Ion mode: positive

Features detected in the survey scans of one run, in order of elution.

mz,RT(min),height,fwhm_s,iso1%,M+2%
746.545,15.45,9.1e0,4,-,-
531.383,15.45,9.1e0,5,-,-
622.630,15.46,3.9e1,11,-,-
560.517,15.46,3.5e1,11,-,-
636.640,15.46,3.4e1,7,-,-
688.659,15.46,2.1e1,4,-,-
675.661,15.46,1.4e1,6,-,-
185.994,15.46,1.0e1,5,-,-
660.641,15.47,3.0e1,5,-,-
758.575,15.47,2.2e1,5,-,-
666.684,15.47,2.2e1,5,-,-
246.883,15.47,8.1e0,5,-,-
580.585,15.47,3.9e1,3,-,-
648.644,15.47,3.6e1,5,-,-
658.630,15.47,2.9e1,13,-,-
546.503,15.47,2.5e1,9,-,-
619.609,15.47,2.5e1,5,-,-
610.632,15.47,2.4e1,4,-,-
518.468,15.47,1.9e1,9,-,-
657.615,15.47,1.8e1,4,-,-
698.637,15.47,1.7e1,3,-,-
102.128,15.47,1.4e1,6,-,-
663.468,15.47,1.2e1,5,-,-
498.500,15.48,2.4e1,3,-,-
571.487,15.48,1.7e1,4,-,-
156.996,15.48,1.6e1,5,-,-
607.591,15.49,2.4e1,8,-,-
535.504,15.49,1.9e1,2,-,-
541.561,15.49,1.6e1,4,-,-
592.577,15.50,4.3e1,15,-,-
245.887,15.50,3.5e1,8,-,-
182.194,15.50,1.8e1,6,-,-
113.519,15.50,1.2e1,8,-,-
701.669,15.50,1.1e1,5,-,-
554.570,15.51,4.0e1,4,-,-
496.489,15.51,3.2e1,3,-,-
138.982,15.51,2.8e1,12,-,-
241.889,15.51,2.0e1,4,-,-
568.587,15.52,4.4e1,6,-,-
662.653,15.52,3.3e1,3,-,-
100.960,15.52,2.6e1,8,-,-
644.607,15.52,2.4e1,8,-,-
586.532,15.52,1.9e1,3,-,-
117.964,15.52,1.9e1,7,-,-
927.239,15.52,1.7e1,7,-,-
507.261,15.52,1.3e1,4,-,-
485.494,15.52,1.0e1,6,-,-
453.779,15.53,3.2e1,4,-,-
284.913,15.53,3.1e1,6,-,-
652.655,15.53,2.3e1,2,-,-
615.553,15.53,1.8e1,5,-,-
716.695,15.53,1.2e1,6,-,-
338.348,15.53,4.3e1,4,-,-
527.537,15.53,2.2e1,8,-,-
357.259,15.53,1.8e1,5,-,-
521.487,15.53,1.6e1,4,-,-
534.510,15.54,4.2e1,7,-,-
145.958,15.54,3.5e1,22,-,-
494.477,15.54,2.1e1,4,-,-
542.558,15.54,2.0e1,6,-,-
158.967,15.54,1.7e1,5,-,-
625.663,15.54,1.4e1,4,-,-
610.616,15.55,3.6e1,5,-,-
624.631,15.55,3.1e1,4,-,-
614.567,15.55,2.9e1,6,-,-
512.518,15.55,2.5e1,4,-,-
686.647,15.55,2.2e1,7,-,-
480.454,15.55,2.1e1,8,-,-
547.512,15.55,1.8e1,4,-,-
631.601,15.55,1.8e1,5,-,-
112.087,15.55,1.6e1,12,-,-
562.535,15.56,4.6e1,12,-,-
574.545,15.56,3.2e1,10,-,-
609.606,15.56,2.5e1,7,-,-
642.601,15.56,2.4e1,4,-,-
680.700,15.56,2.3e1,6,-,-
619.593,15.56,2.3e1,3,-,-
672.640,15.56,2.2e1,6,-,-
102.506,15.56,1.0e1,7,-,-
558.510,15.57,1.8e1,3,-,-
103.959,15.57,1.8e1,11,-,-
585.501,15.57,1.6e1,7,-,-
182.966,15.58,5.0e1,3,-,-
620.612,15.58,4.9e1,11,52,-
616.582,15.58,3.3e1,15,-,-
539.549,15.58,2.3e1,7,-,-
511.510,15.58,1.9e1,3,-,-
102.131,15.58,1.5e1,16,-,-
519.472,15.58,1.5e1,5,-,-
492.451,15.58,1.4e1,3,-,-
684.643,15.58,1.3e1,4,-,-
618.426,15.58,1.2e1,5,-,-
341.903,15.58,1.1e1,4,-,-
568.578,15.58,4.5e1,4,-,-
622.619,15.58,3.6e1,13,-,-
646.635,15.58,3.0e1,8,-,-
537.520,15.58,2.6e1,7,-,-
581.580,15.58,2.6e1,5,-,-
533.471,15.58,1.7e1,4,-,-
700.676,15.58,1.5e1,5,-,-
598.517,15.58,1.5e1,6,-,-
710.662,15.58,1.4e1,4,-,-
526.531,15.59,4.1e1,11,-,-
579.569,15.59,3.4e1,18,-,-
549.519,15.59,2.9e1,11,-,-
638.663,15.59,2.9e1,12,-,-
589.549,15.59,1.9e1,4,-,-
156.990,15.59,1.5e1,7,-,-
559.500,15.59,1.4e1,7,-,-
487.360,15.59,1.1e1,5,-,-
172.990,15.59,9.1e0,4,-,-
533.370,15.59,8.1e0,3,-,-
584.614,15.60,1.7e1,6,-,-
183.966,15.60,1.4e1,5,-,-
467.307,15.60,1.2e1,3,-,-
621.610,15.61,2.5e1,5,-,-
494.476,15.61,2.2e1,4,-,-
286.915,15.61,1.6e1,8,-,-
716.201,15.61,1.1e1,3,-,-
223.994,15.62,4.4e1,9,-,-
632.617,15.62,4.2e1,5,-,-
688.666,15.62,2.7e1,9,-,-
546.511,15.62,2.7e1,5,-,-
142.995,15.62,2.7e1,5,-,-
663.667,15.62,1.8e1,7,-,-
113.965,15.62,1.7e1,5,-,-
507.473,15.62,1.6e1,5,-,-
577.558,15.63,3.1e1,9,-,-
569.584,15.63,2.1e1,6,-,-
587.530,15.63,1.9e1,7,-,-
630.602,15.64,2.9e1,3,-,-
605.581,15.64,2.9e1,12,-,-
600.548,15.64,2.3e1,5,-,-
470.478,15.64,1.5e1,6,-,-
556.575,15.64,1.5e1,4,-,-
494.818,15.64,9.1e0,4,-,-
647.630,15.64,2.6e1,6,-,-
561.528,15.64,2.4e1,5,-,-
542.570,15.64,2.3e1,5,-,-
103.957,15.64,2.0e1,8,-,-
639.649,15.64,1.6e1,3,-,-
521.489,15.64,1.5e1,5,-,-
170.098,15.64,1.0e1,4,-,-
536.516,15.65,4.6e1,21,-,-
540.554,15.65,4.3e1,18,-,-
574.533,15.65,4.3e1,9,-,-
548.523,15.65,4.2e1,23,-,-
670.625,15.65,2.6e1,6,-,-
637.652,15.65,2.4e1,12,-,-
555.567,15.65,2.0e1,10,-,-
401.290,15.65,1.8e1,11,-,-
117.961,15.65,1.4e1,8,-,-
726.700,15.65,1.2e1,6,-,-
568.582,15.66,4.8e1,4,-,-
565.553,15.66,3.3e1,8,-,-
607.606,15.66,3.0e1,5,-,-
553.551,15.66,2.9e1,28,-,-
563.532,15.66,2.6e1,7,-,-
601.546,15.66,1.7e1,5,-,-
497.502,15.66,1.5e1,5,-,-
519.462,15.66,1.4e1,4,-,-
637.407,15.66,1.4e1,5,-,-
584.506,15.66,1.2e1,4,-,-
464.417,15.66,1.0e1,4,-,-
149.024,15.66,1.0e1,5,-,-
634.629,15.67,4.6e1,19,-,-
652.672,15.67,2.9e1,8,-,-
560.511,15.67,2.7e1,7,-,-
549.514,15.67,2.7e1,5,-,-
466.441,15.67,1.4e1,5,-,-
105.957,15.67,1.1e1,4,-,-
639.178,15.67,1.0e1,4,-,-
674.656,15.68,3.1e1,11,-,-
535.504,15.68,2.2e1,4,-,-
542.580,15.68,2.1e1,10,-,-
938.577,15.68,2.1e1,3,-,-
547.500,15.68,1.9e1,4,-,-
241.893,15.68,1.9e1,10,-,-
112.091,15.68,1.8e1,5,-,-
927.235,15.68,1.6e1,5,-,-
546.500,15.69,2.7e1,4,-,-
589.547,15.69,2.5e1,6,-,-
656.611,15.69,2.3e1,5,-,-
518.474,15.69,1.6e1,7,-,-
616.577,15.69,3.5e1,2,-,-
595.604,15.69,2.7e1,6,-,-
631.594,15.69,2.2e1,6,-,-
558.510,15.69,2.2e1,7,-,-
718.718,15.69,1.9e1,7,-,-
499.521,15.69,1.2e1,5,-,-
524.519,15.70,4.8e1,24,-,-
582.600,15.70,4.4e1,8,-,-
632.607,15.70,4.2e1,12,-,-
141.960,15.70,3.4e1,13,-,-
115.966,15.70,2.9e1,4,-,-
149.940,15.70,8.6e0,8,-,-
512.516,15.71,4.3e1,10,-,-
565.565,15.71,3.4e1,4,-,-
606.595,15.72,4.7e1,5,-,-
539.540,15.72,2.7e1,9,-,-
628.582,15.72,2.4e1,6,64,-
523.494,15.72,1.9e1,4,-,-
679.686,15.72,1.5e1,9,-,-
533.485,15.72,1.4e1,3,-,-
664.669,15.73,4.4e1,17,-,-
579.577,15.73,3.9e1,12,-,-
542.559,15.73,2.8e1,8,-,-
583.597,15.73,2.3e1,4,-,-
677.679,15.73,1.8e1,5,-,-
714.699,15.73,1.5e1,5,-,-
687.658,15.73,1.3e1,4,-,-
624.645,15.74,4.7e1,5,-,-
635.641,15.74,2.5e1,6,-,-
650.666,15.75,4.2e1,3,-,-
537.516,15.75,3.1e1,4,-,-
508.495,15.75,2.9e1,5,-,-
555.580,15.75,2.3e1,4,-,-
584.607,15.75,2.3e1,5,-,-
679.714,15.75,1.1e1,5,-,-
622.634,15.75,4.8e1,7,-,-
223.994,15.75,3.7e1,9,-,-
619.597,15.75,3.3e1,6,-,-
137.968,15.75,9.1e0,7,-,-
652.664,15.76,3.7e1,10,-,-
644.609,15.76,3.2e1,8,-,-
692.706,15.76,2.5e1,6,-,-
217.109,15.76,1.3e1,7,-,-
495.489,15.76,1.2e1,5,-,-
635.621,15.77,3.0e1,11,-,-
609.605,15.77,2.9e1,8,-,-
676.683,15.77,2.9e1,10,-,-
145.957,15.77,2.8e1,5,-,-
546.509,15.77,2.7e1,11,-,-
715.192,15.77,2.4e1,9,-,-
103.961,15.77,1.8e1,12,-,-
736.729,15.77,1.5e1,4,-,-
505.440,15.77,1.3e1,6,-,-
726.712,15.77,1.3e1,4,-,-
662.664,15.78,4.1e1,12,-,-
506.465,15.78,3.0e1,5,-,-
661.639,15.78,2.9e1,5,-,-
591.558,15.78,2.9e1,4,-,-
651.658,15.78,2.6e1,6,-,-
498.500,15.78,2.5e1,11,-,-
589.556,15.78,2.4e1,3,-,-
716.721,15.78,1.4e1,4,-,-
494.801,15.78,1.3e1,5,-,-
171.150,15.78,9.1e0,5,-,-
510.502,15.79,4.8e1,26,-,-
632.618,15.79,4.3e1,8,-,-
551.540,15.79,3.5e1,11,-,-
186.981,15.79,3.4e1,10,-,-
623.626,15.79,2.6e1,6,-,-
556.583,15.79,2.1e1,8,-,-
138.985,15.79,1.6e1,9,-,-
689.655,15.79,1.5e1,3,-,-
396.232,15.80,3.4e1,6,-,-
672.653,15.80,2.8e1,6,-,-
357.266,15.80,2.4e1,9,-,-
698.647,15.80,2.4e1,5,-,-
573.512,15.80,2.2e1,5,-,-
445.322,15.80,2.2e1,6,-,-
492.454,15.80,1.6e1,8,-,-
728.711,15.80,1.5e1,4,-,-
544.480,15.80,1.5e1,5,-,-
124.090,15.80,9.2e0,5,-,-
545.482,15.80,9.1e0,4,-,-
586.540,15.80,2.9e1,7,-,-
569.583,15.80,2.8e1,13,-,-
571.505,15.80,2.4e1,2,-,-
625.652,15.80,2.1e1,9,-,-
694.685,15.80,1.6e1,4,-,-
547.512,15.80,1.5e1,3,-,-
605.577,15.81,3.8e1,2,-,-
565.556,15.81,3.4e1,7,-,-
142.990,15.81,2.5e1,7,-,-
541.556,15.81,2.3e1,8,-,-
482.467,15.81,2.0e1,6,-,-
611.645,15.81,2.0e1,6,-,-
677.684,15.81,1.8e1,7,-,-
528.560,15.81,1.8e1,4,-,-
393.220,15.81,1.7e1,4,-,-
688.682,15.82,3.6e1,3,-,-
567.567,15.82,3.3e1,4,-,-
575.533,15.82,2.6e1,11,-,-
115.969,15.82,1.9e1,5,-,-
352.200,15.82,1.6e1,3,-,-
679.701,15.82,1.1e1,5,-,-
620.609,15.83,4.9e1,8,-,-
245.887,15.83,2.5e1,8,-,-
682.626,15.83,2.1e1,3,-,-
671.610,15.83,1.7e1,5,-,-
518.469,15.83,1.6e1,4,-,-
599.523,15.83,1.5e1,4,-,-
408.349,15.83,1.4e1,7,-,-
560.514,15.84,3.6e1,8,-,-
182.194,15.84,3.0e1,13,-,-
706.696,15.84,2.3e1,5,-,-
649.651,15.84,2.0e1,4,-,-
758.577,15.84,2.0e1,7,-,-
136.025,15.84,1.5e1,5,-,-
443.334,15.84,1.3e1,4,-,-
574.534,15.85,3.5e1,12,-,-
660.648,15.85,3.3e1,10,-,-
642.594,15.85,3.0e1,7,-,-
413.282,15.85,2.7e1,3,-,-
523.495,15.85,2.3e1,6,-,-
142.994,15.85,2.3e1,21,-,-
112.089,15.85,1.5e1,4,-,-
484.497,15.85,1.5e1,6,-,-
113.969,15.85,1.4e1,15,-,-
540.546,15.86,4.8e1,8,-,-
588.548,15.86,3.8e1,5,-,-
574.537,15.86,3.4e1,10,-,-
551.531,15.86,3.0e1,7,-,-
496.487,15.86,2.7e1,7,-,-
690.683,15.86,2.6e1,14,-,-
587.535,15.86,2.4e1,9,-,-
601.538,15.86,2.2e1,6,-,-
714.694,15.86,2.1e1,5,112,-
663.474,15.86,1.7e1,4,-,-
512.515,15.86,3.5e1,13,-,-
658.625,15.86,3.1e1,8,-,-
674.667,15.86,2.7e1,3,-,-
647.615,15.86,2.4e1,3,-,-
497.469,15.86,1.9e1,5,-,-
339.349,15.87,3.5e1,8,-,-
666.690,15.87,3.1e1,3,-,-
591.566,15.87,3.0e1,6,-,-
520.484,15.87,2.8e1,9,-,-
583.596,15.87,2.1e1,5,-,-
927.258,15.87,2.1e1,6,-,-
655.593,15.87,2.0e1,4,-,-
657.602,15.87,1.7e1,5,-,-
559.490,15.87,1.6e1,4,-,-
570.476,15.87,1.3e1,3,-,-
579.560,15.88,3.9e1,6,-,-
621.621,15.88,3.7e1,6,-,-
508.484,15.88,3.3e1,23,-,-
603.561,15.88,3.2e1,4,-,-
598.631,15.88,2.0e1,6,-,-
698.663,15.88,1.9e1,7,-,-
619.433,15.88,1.5e1,7,-,-
522.497,15.89,4.1e1,8,-,-
141.961,15.89,3.3e1,3,-,-
523.515,15.89,2.9e1,3,-,-
561.520,15.89,2.6e1,5,-,-
544.497,15.89,2.4e1,4,-,-
100.960,15.89,1.1e1,12,-,-
683.619,15.89,9.1e0,3,-,-
602.561,15.90,4.5e1,9,-,-
674.654,15.90,3.1e1,5,-,-
547.499,15.90,1.9e1,6,-,-
101.510,15.90,1.7e1,10,-,-
113.964,15.90,1.4e1,5,-,-
546.499,15.91,2.6e1,7,-,-
541.554,15.91,2.5e1,9,-,-
443.330,15.91,1.5e1,4,-,-
567.565,15.91,3.8e1,5,-,-
532.484,15.91,2.2e1,10,-,-
665.679,15.91,1.9e1,13,-,-
114.018,15.91,1.2e1,6,-,-
182.968,15.92,4.2e1,7,-,-
591.573,15.92,3.8e1,3,-,-
607.595,15.92,3.7e1,5,-,-
656.617,15.92,2.6e1,7,-,-
927.233,15.92,1.8e1,6,-,-
669.603,15.92,1.2e1,4,-,-
563.538,15.93,3.2e1,17,-,-
678.688,15.93,2.9e1,21,-,-
399.317,15.93,1.7e1,11,-,-
716.711,15.93,1.7e1,4,-,-
732.731,15.93,1.2e1,4,-,-
512.523,15.94,3.5e1,7,-,-
186.983,15.94,3.1e1,8,-,-
539.534,15.94,3.0e1,16,-,-
704.700,15.94,3.0e1,6,-,-
688.659,15.94,2.7e1,7,-,-
494.474,15.94,2.2e1,5,-,-
115.968,15.94,1.8e1,5,-,-
654.597,15.94,1.8e1,4,-,-
140.964,15.94,1.5e1,7,-,-
495.468,15.94,1.4e1,5,-,-
102.074,15.94,1.3e1,8,-,-
537.518,15.95,3.6e1,12,-,-
112.093,15.95,1.7e1,4,-,-
540.556,15.96,4.7e1,4,-,-
588.551,15.96,4.7e1,6,-,-
589.544,15.96,2.9e1,4,-,-
482.468,15.96,2.4e1,5,-,-
647.622,15.96,2.2e1,3,-,-
702.698,15.96,1.9e1,4,-,-
273.168,15.96,1.6e1,6,-,-
518.461,15.96,1.4e1,6,-,-
137.967,15.96,1.1e1,5,-,-
610.630,15.97,5.0e1,15,50,-
638.658,15.97,4.9e1,6,-,-
536.512,15.97,4.4e1,8,-,-
522.507,15.97,3.7e1,7,-,-
526.541,15.97,3.2e1,6,-,-
